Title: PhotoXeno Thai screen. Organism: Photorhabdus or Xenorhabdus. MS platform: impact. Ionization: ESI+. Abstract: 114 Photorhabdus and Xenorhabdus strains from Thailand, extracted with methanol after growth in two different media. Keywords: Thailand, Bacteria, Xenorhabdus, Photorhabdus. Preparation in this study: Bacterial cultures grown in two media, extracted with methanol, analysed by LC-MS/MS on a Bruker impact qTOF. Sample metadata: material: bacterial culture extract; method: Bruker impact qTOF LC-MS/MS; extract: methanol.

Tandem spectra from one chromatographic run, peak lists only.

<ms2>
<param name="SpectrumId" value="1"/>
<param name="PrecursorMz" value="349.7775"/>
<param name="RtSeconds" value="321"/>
<m_z>100.111 101.114 114.090 115.094 128.106 129.109 131.129 142.086 143.089 156.101 185.165 199.180 213.169 227.175 230.197 241.191 326.255 340.261 343.282 344.285</m_z>
<abundance>1.00 0.07 0.52 0.03 0.36 0.03 0.04 0.39 0.03 0.25 0.03 0.22 0.09 0.20 0.13 0.08 0.05 0.09 0.65 0.11</abundance>
</ms2>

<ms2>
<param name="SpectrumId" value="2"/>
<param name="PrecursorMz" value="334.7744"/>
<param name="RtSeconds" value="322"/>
<m_z>100.111 101.114 103.121 114.090 128.106 129.109 142.086 156.101 157.105 164.144 188.176 199.181 202.191 210.149 213.197 216.207 224.164 227.175 228.178 241.191 315.276 329.292 334.776</m_z>
<abundance>1.00 0.06 0.05 0.33 0.59 0.05 0.37 0.50 0.04 0.04 0.16 0.14 0.08 0.04 0.03 0.04 0.04 0.22 0.04 0.19 0.07 0.05 0.18</abundance>
</ms2>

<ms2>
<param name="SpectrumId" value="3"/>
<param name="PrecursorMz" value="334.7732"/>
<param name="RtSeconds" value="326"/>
<m_z>100.111 101.114 114.090 128.106 142.086 156.101 188.176 199.180 202.191 210.149 213.196 227.175 234.183 241.191 315.275 329.291 334.775</m_z>
<abundance>1.00 0.06 0.34 0.39 0.29 0.36 0.10 0.09 0.12 0.07 0.03 0.18 0.03 0.17 0.05 0.04 0.14</abundance>
</ms2>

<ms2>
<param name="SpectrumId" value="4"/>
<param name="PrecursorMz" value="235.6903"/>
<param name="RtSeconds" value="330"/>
<m_z>95.083 98.099 104.050 105.069 107.083 109.101 110.070 112.004 112.074 115.088 117.071 119.084 120.043 120.081 121.075 129.071 129.102 130.064 131.084 149.108 150.062 150.127 151.107 157.078 160.024 172.079 173.082 176.106 186.077 191.120 197.097 211.145 212.117 212.174 222.157 234.160</m_z>
<abundance>0.31 0.27 0.16 0.78 0.16 0.22 0.77 0.18 0.25 0.30 0.34 0.17 0.19 0.44 0.18 0.21 1.00 0.34 0.52 0.23 0.18 0.45 0.17 0.21 0.18 0.32 0.22 0.25 0.16 0.26 0.21 0.18 0.75 0.33 0.19 0.27</abundance>
</ms2>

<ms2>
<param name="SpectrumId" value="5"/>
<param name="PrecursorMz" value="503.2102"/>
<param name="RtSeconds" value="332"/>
<m_z>116.069 130.065 183.092 184.076 185.079 188.070 229.097 230.100 283.143 328.166 503.212</m_z>
<abundance>0.04 0.08 0.11 0.46 0.06 0.05 1.00 0.13 0.04 0.03 0.05</abundance>
</ms2>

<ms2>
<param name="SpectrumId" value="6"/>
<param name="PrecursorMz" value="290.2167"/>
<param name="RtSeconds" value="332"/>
<m_z>105.068 115.086 116.070 121.100 129.102 132.080 144.044 158.060 178.086 179.089 185.061 211.143 214.142 219.077 243.058 244.110 246.849 257.197 273.122 284.880 290.221</m_z>
<abundance>0.03 0.05 0.04 0.04 0.12 0.13 0.04 0.03 1.00 0.13 0.05 0.10 0.03 0.03 0.08 0.03 0.04 0.04 0.05 0.03 0.29</abundance>
</ms2>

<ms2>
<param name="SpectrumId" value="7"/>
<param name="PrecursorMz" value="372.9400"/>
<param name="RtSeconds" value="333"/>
<m_z>114.090 129.101 142.086 143.088 185.165 188.176 199.181 213.123 213.159 227.176 228.179 287.243 326.207 326.244 340.259 341.262 366.271 370.294 370.796 371.297 372.943</m_z>
<abundance>0.22 0.04 0.47 0.04 0.04 0.23 0.12 0.03 0.08 0.42 0.04 0.05 0.04 0.07 0.50 0.09 0.07 1.00 0.37 0.11 0.07</abundance>
</ms2>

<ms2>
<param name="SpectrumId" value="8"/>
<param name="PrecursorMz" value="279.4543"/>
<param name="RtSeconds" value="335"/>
<m_z>95.084 101.106 105.069 107.084 109.100 115.086 120.080 123.115 129.102 130.104 133.101 146.128 147.115 192.093 195.149 205.101 205.134 212.175 220.089 221.092 222.160 235.111 240.171 257.197 258.199</m_z>
<abundance>0.13 0.08 0.05 0.04 0.11 0.03 0.12 0.06 1.00 0.08 0.04 0.03 0.03 0.03 0.04 0.06 0.04 0.03 0.30 0.06 0.05 0.05 0.06 0.32 0.03</abundance>
</ms2>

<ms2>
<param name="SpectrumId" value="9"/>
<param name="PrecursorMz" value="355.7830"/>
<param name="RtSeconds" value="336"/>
<m_z>100.111 101.114 114.091 128.106 142.086 156.101 199.180 213.171 213.195 227.176 230.197 241.191 244.213 340.263 343.281 354.276 355.787</m_z>
<abundance>1.00 0.07 0.18 0.36 0.13 0.27 0.16 0.03 0.04 0.14 0.06 0.07 0.04 0.05 0.04 0.13 0.13</abundance>
</ms2>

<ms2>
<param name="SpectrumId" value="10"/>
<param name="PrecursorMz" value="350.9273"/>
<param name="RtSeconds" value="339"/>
<m_z>100.111 114.091 128.106 131.128 142.086 154.158 156.102 199.181 213.196 227.176 239.176 241.191 243.171 244.213 340.260 343.281 350.931</m_z>
<abundance>1.00 0.19 0.15 0.03 0.22 0.05 0.21 0.25 0.05 0.28 0.03 0.10 0.09 0.09 0.22 0.12 0.07</abundance>
</ms2>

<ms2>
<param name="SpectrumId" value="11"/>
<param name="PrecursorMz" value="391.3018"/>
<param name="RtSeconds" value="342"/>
<m_z>100.111 114.091 115.093 116.070 129.102 131.128 132.080 142.086 185.165 188.143 188.175 196.134 199.144 199.180 200.184 213.163 227.175 228.178 230.198 245.165 273.160 275.139 276.142 278.220 312.236 326.244 327.247 329.266 340.259 341.263 343.282 355.787 364.946 365.282 388.223 391.305</m_z>
<abundance>0.05 0.65 0.04 0.07 0.05 0.04 0.06 0.64 0.22 0.12 0.04 0.06 0.04 0.43 0.05 0.25 0.64 0.08 0.09 0.07 0.08 0.16 0.05 0.12 0.06 0.22 0.04 0.23 1.00 0.21 0.13 0.06 0.12 0.06 0.09 0.41</abundance>
</ms2>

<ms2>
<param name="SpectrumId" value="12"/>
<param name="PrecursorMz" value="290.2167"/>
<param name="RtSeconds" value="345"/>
<m_z>95.085 101.106 105.068 109.100 110.071 115.086 120.079 128.106 129.101 132.079 144.101 147.112 156.115 178.086 179.089 181.099 184.168 211.146 248.139</m_z>
<abundance>0.03 0.05 0.08 0.03 0.04 0.04 0.08 0.07 0.28 0.11 0.14 0.04 0.03 1.00 0.16 0.04 0.05 0.03 0.04</abundance>
</ms2>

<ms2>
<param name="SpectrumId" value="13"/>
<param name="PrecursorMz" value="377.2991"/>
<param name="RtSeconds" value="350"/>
<m_z>95.084 97.100 101.106 109.100 114.090 115.094 129.102 130.105 142.086 143.089 157.137 171.149 185.165 188.176 189.179 196.133 199.181 202.191 227.175 228.178 240.170 255.171 257.197 283.718 284.219 294.892 295.227 301.260 340.259 341.262 368.286 368.953 374.290 374.958 375.294 377.302</m_z>
<abundance>0.10 0.04 0.04 0.05 0.63 0.05 0.61 0.05 1.00 0.09 0.08 0.08 0.03 0.49 0.05 0.20 0.19 0.03 0.85 0.07 0.04 0.11 0.20 0.27 0.08 0.06 0.05 0.09 0.89 0.17 0.11 0.07 0.37 0.15 0.04 0.22</abundance>
</ms2>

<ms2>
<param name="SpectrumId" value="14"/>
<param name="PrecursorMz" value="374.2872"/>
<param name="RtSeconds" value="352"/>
<m_z>95.084 97.100 114.090 129.101 142.086 188.176 196.133 199.181 213.123 227.176 257.197 283.718 284.219 294.892 295.226 324.290 326.208 340.259 341.263 354.272 360.274 362.945 368.287 368.952 369.286 370.287 370.958 374.290</m_z>
<abundance>0.02 0.01 0.04 0.12 0.10 0.08 0.02 0.02 0.01 0.11 0.04 0.06 0.02 0.04 0.02 0.02 0.02 0.12 0.03 0.01 0.02 0.01 0.12 0.04 0.01 0.06 0.01 1.00</abundance>
</ms2>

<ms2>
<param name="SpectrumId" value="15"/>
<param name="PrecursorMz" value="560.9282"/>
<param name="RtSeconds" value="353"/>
<m_z>101.106 116.070 117.071 128.106 129.102 132.101 154.087 156.101 213.123 257.198 287.196 324.290 340.259 341.263 369.953 370.289 374.290 374.958 378.285 378.785 385.292 385.792 441.836 496.881 513.385 551.927 552.420 552.922 553.924 554.425 554.930 555.433 555.934 556.432 556.936 560.931</m_z>
<abundance>0.01 0.07 0.01 0.03 0.09 0.05 0.01 0.03 0.03 0.04 0.03 0.03 0.01 0.01 0.02 0.03 0.03 0.01 0.01 0.01 0.06 0.03 0.02 0.01 0.01 0.02 0.02 0.01 0.19 0.13 0.16 0.10 0.03 0.01 0.02 1.00</abundance>
</ms2>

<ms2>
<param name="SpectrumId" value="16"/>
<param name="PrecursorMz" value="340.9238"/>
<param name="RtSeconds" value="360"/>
<m_z>95.084 114.091 116.070 129.102 131.048 133.101 142.086 144.079 183.058 190.085 207.112 215.080 227.176 230.188 235.108 257.197 261.159 290.220 294.890 314.187 321.737 325.121 325.915 326.912 331.922 332.254 335.248 336.253 337.930 338.261 340.928</m_z>
<abundance>0.18 0.27 0.32 0.75 0.15 0.14 0.18 0.22 0.21 0.18 0.23 0.30 0.28 0.17 0.16 0.29 0.62 0.30 0.17 0.20 0.15 0.30 0.21 0.14 0.35 0.30 0.14 0.15 0.22 0.21 1.00</abundance>
</ms2>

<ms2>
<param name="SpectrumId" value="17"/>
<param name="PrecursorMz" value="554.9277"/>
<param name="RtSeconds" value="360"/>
<m_z>116.070 129.102 144.080 257.196 283.110 290.220 312.289 359.949 360.281 365.953 366.287 369.773 369.953 370.287 374.291 378.285 378.787 385.291 434.827 435.328 547.924 548.425 548.927 551.289 554.930</m_z>
<abundance>0.05 0.10 0.03 0.03 0.03 0.04 0.03 0.13 0.05 1.00 0.34 0.04 0.07 0.07 0.08 0.23 0.10 0.05 0.08 0.04 0.18 0.11 0.03 0.05 0.43</abundance>
</ms2>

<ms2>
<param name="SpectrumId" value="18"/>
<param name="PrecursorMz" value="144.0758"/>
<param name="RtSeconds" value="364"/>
<m_z>103.053 115.053 116.059 117.057 117.067 118.065 127.053 128.049 129.052 142.065 144.080</m_z>
<abundance>0.07 1.00 0.12 0.74 0.44 0.06 0.15 0.14 0.04 0.14 0.95</abundance>
</ms2>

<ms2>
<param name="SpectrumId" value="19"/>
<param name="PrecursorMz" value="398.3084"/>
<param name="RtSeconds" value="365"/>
<m_z>114.091 115.090 129.101 142.086 143.089 171.150 185.165 196.133 199.143 199.181 213.162 227.175 228.178 230.198 255.169 257.198 285.227 326.249 327.921 331.919 332.254 333.929 337.929 340.259 341.262 343.281 344.285 363.947 369.773 369.952 370.285 374.288 378.284 378.785 385.294 398.310</m_z>
<abundance>0.73 0.05 0.28 1.00 0.06 0.05 0.07 0.05 0.05 0.35 0.06 0.49 0.06 0.07 0.09 0.08 0.09 0.08 0.09 0.12 0.06 0.09 0.11 0.88 0.16 0.28 0.05 0.05 0.05 0.27 0.10 0.08 0.18 0.08 0.05 0.27</abundance>
</ms2>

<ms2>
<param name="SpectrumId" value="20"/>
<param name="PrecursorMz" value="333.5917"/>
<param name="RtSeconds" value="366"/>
<m_z>101.106 129.101 130.064 130.086 147.112 148.115 171.149 172.153 185.165 186.167 195.148 199.144 200.146 213.160 214.164 242.186 257.198 260.196 261.200 275.208 312.228 313.229 321.738 321.917 322.245 325.918 326.247 327.920 328.253 330.250 331.921</m_z>
<abundance>0.05 0.35 0.12 0.21 0.55 0.04 1.00 0.10 0.33 0.04 0.03 0.54 0.04 0.45 0.05 0.08 0.06 0.74 0.09 0.05 0.11 0.05 0.12 0.05 0.04 0.08 0.08 0.16 0.09 0.07 0.33</abundance>
</ms2>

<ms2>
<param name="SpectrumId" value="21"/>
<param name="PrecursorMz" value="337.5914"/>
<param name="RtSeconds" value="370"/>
<m_z>95.085 97.100 109.100 120.080 129.101 130.085 131.047 144.044 144.080 147.113 171.150 172.151 173.059 185.165 195.150 199.143 199.180 212.175 213.160 227.176 257.196 260.197 261.202 275.208 290.224 312.226 320.148 320.243 321.739 322.238 325.917 326.246 330.251 331.920 332.255 335.746</m_z>
<abundance>0.12 0.11 0.08 0.10 0.82 0.16 0.12 0.12 0.09 0.40 0.64 0.08 0.08 0.18 0.07 0.31 0.08 0.07 0.23 0.08 0.20 0.54 0.09 0.18 0.09 0.11 0.09 0.11 0.16 0.13 0.25 0.13 0.20 1.00 0.64 0.20</abundance>
</ms2>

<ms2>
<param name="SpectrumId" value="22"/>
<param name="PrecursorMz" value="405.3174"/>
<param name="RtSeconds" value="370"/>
<m_z>100.111 101.114 114.091 128.106 129.102 142.086 143.089 156.102 199.180 200.183 213.196 227.176 228.179 230.197 241.191 255.170 340.259 341.263 343.282 354.275 355.278 357.297 378.286 405.321</m_z>
<abundance>1.00 0.05 0.35 0.09 0.10 0.46 0.04 0.12 0.19 0.04 0.07 0.29 0.04 0.04 0.10 0.04 0.32 0.06 0.14 0.23 0.05 0.06 0.03 0.18</abundance>
</ms2>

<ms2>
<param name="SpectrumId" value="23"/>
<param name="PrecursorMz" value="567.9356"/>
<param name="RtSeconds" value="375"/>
<m_z>116.070 129.101 130.105 197.128 257.197 312.192 326.244 338.306 340.260 366.300 374.961 375.295 376.781 378.963 379.297 385.293 385.795 386.296 427.827 441.834 442.335 503.895 513.386 558.934 559.431 559.928 560.931 561.940 562.440 562.942 563.944 567.939</m_z>
<abundance>0.01 0.08 0.01 0.01 0.03 0.01 0.01 0.02 0.01 0.01 0.01 0.01 0.01 0.01 0.01 0.06 0.02 0.01 0.01 0.01 0.01 0.01 0.01 0.02 0.03 0.01 0.01 0.03 0.02 0.01 0.01 1.00</abundance>
</ms2>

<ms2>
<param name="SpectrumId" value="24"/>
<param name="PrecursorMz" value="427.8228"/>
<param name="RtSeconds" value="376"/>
<m_z>95.084 114.091 129.101 130.104 142.086 144.080 147.112 158.085 171.092 213.159 227.154 227.174 243.182 257.196 275.207 282.087 298.176 299.179 310.273 312.171 316.165 340.257 369.288 374.291 374.961 375.296 378.287 378.964 379.297 385.292 385.796 418.821 419.317 425.971 426.305 427.826</m_z>
<abundance>0.15 0.10 0.62 0.07 0.21 0.13 0.10 0.11 0.13 0.08 0.42 0.12 0.17 0.18 0.20 0.09 0.64 0.14 0.11 0.09 0.40 0.13 0.08 0.22 0.39 0.23 0.11 0.22 0.14 0.13 0.08 0.13 0.12 0.08 0.09 1.00</abundance>
</ms2>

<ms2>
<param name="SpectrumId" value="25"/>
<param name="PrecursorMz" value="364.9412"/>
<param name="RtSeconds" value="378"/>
<m_z>97.100 101.106 102.036 114.091 115.086 129.102 132.047 144.081 149.074 154.087 156.101 157.106 233.132 234.134 235.133 243.183 257.197 261.127 290.221 326.306 345.185 346.187 347.183 359.948 361.256 364.946</m_z>
<abundance>0.05 0.03 0.03 0.04 0.11 0.33 0.06 0.06 0.29 0.03 0.54 0.03 1.00 0.10 0.03 0.04 0.12 0.07 0.17 0.04 0.43 0.09 0.03 0.05 0.04 0.07</abundance>
</ms2>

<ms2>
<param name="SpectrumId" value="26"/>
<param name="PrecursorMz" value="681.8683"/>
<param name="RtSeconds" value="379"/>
<m_z>116.070 129.101 147.112 183.149 211.144 215.139 216.142 243.134 244.137 312.192 356.218 357.221 554.931 555.433 560.930 561.433 561.937 593.321 621.341 681.873</m_z>
<abundance>0.03 0.02 0.05 0.13 0.07 0.32 0.04 0.67 0.08 0.03 0.10 0.02 0.05 0.04 0.08 0.04 0.03 0.02 0.03 1.00</abundance>
</ms2>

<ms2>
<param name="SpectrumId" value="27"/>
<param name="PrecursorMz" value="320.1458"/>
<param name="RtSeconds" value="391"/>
<m_z>95.084 101.107 107.048 108.052 114.089 115.086 117.069 129.101 130.064 131.048 132.052 139.084 145.064 146.034 146.067 148.075 149.059 155.060 173.060 179.118 207.113 208.097 257.197</m_z>
<abundance>0.06 0.04 0.13 0.03 0.05 0.06 0.04 0.35 0.03 1.00 0.08 0.03 0.24 0.03 0.05 0.07 0.07 0.03 0.09 0.04 0.03 0.06 0.04</abundance>
</ms2>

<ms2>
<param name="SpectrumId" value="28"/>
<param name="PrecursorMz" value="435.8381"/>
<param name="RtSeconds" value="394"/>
<m_z>97.100 101.106 129.101 130.086 130.104 147.113 174.055 222.160 240.170 243.182 257.197 258.200 266.202 275.208 294.280 312.289 313.293 313.738 322.745 323.246 340.284 362.789 374.289 385.292 403.302 404.305 417.830 418.329 425.828 426.329 426.836 427.336 427.837 435.841</m_z>
<abundance>0.01 0.02 0.25 0.04 0.02 0.06 0.01 0.01 0.01 0.02 0.09 0.01 0.02 0.07 0.01 0.05 0.01 0.01 0.03 0.01 0.01 0.01 0.01 0.03 0.03 0.01 0.02 0.02 0.01 0.01 0.16 0.08 0.03 1.00</abundance>
</ms2>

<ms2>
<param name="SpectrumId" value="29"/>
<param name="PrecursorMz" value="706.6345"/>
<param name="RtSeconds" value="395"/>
<m_z>102.054 116.070 147.112 183.149 185.165 186.168 197.129 211.143 213.124 213.159 214.164 215.139 243.133 244.137 312.190 342.202 343.205 434.835 435.841 436.343 455.284 574.944 575.450 682.126 706.639</m_z>
<abundance>0.05 0.06 0.04 0.19 1.00 0.13 0.05 0.11 0.03 0.69 0.10 0.38 0.26 0.05 0.05 0.26 0.05 0.03 0.14 0.07 0.06 0.04 0.04 0.03 0.97</abundance>
</ms2>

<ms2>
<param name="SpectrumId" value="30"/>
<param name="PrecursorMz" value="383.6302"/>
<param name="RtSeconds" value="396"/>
<m_z>95.084 101.106 109.100 129.101 130.105 147.113 205.101 220.088 257.198 281.119 289.217 290.896 294.893 295.226 358.943 364.947 365.279 369.951 371.953 374.290 376.780 377.280 377.962 378.294 379.960 380.291</m_z>
<abundance>0.17 0.08 0.12 1.00 0.08 0.09 0.14 0.29 0.30 0.10 0.09 0.11 0.30 0.18 0.09 0.09 0.11 0.20 0.12 0.09 0.28 0.10 0.54 0.30 0.12 0.15</abundance>
</ms2>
